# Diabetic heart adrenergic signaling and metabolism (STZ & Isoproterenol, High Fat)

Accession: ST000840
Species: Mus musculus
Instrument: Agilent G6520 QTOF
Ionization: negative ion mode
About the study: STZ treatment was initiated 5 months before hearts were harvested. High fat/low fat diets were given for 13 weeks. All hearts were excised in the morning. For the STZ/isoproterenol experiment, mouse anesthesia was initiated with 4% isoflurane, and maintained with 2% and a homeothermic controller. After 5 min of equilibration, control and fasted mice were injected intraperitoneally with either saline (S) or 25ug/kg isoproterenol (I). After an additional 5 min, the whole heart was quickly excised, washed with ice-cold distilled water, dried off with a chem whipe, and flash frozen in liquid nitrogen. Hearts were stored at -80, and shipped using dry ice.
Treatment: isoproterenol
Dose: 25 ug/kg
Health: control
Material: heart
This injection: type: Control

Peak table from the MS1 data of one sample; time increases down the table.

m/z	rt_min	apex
560.219	2.93	2.5e3
946.477	2.93	2.3e3
285.084	2.93	1.9e3
250.131	2.93	1.7e3
351.206	2.93	1.3e3
300.183	2.93	1.2e3
304.218	2.93	1.1e3
291.076	2.93	8.2e2
886.523	2.95	1.9e3
351.202	2.95	1.5e3
554.309	2.95	1.3e3
307.247	2.95	9.3e2
1048.521	2.95	9.3e2
303.217	2.96	4.0e3
1003.541	2.96	3.3e3
1001.525	2.96	2.5e3
504.285	2.96	2.0e3
298.168	2.96	1.4e3
559.217	2.96	9.8e2
576.204	2.96	7.9e2
307.179	2.98	3.3e3
498.240	2.98	2.6e3
321.194	2.98	2.3e3
520.236	2.98	1.7e3
140.005	2.98	1.6e3
395.232	2.98	1.6e3
439.257	2.98	1.3e3
177.154	2.98	1.1e3
558.302	2.98	9.7e2
179.169	2.98	9.6e2
963.547	2.98	8.6e2
1023.509	2.98	8.4e2
337.188	3.00	2.5e3
977.528	3.00	2.3e3
979.542	3.00	1.4e3
458.245	3.00	1.4e3
999.512	3.00	1.0e3
499.251	3.00	1.0e3
496.221	3.00	8.3e2
381.219	3.01	2.7e3
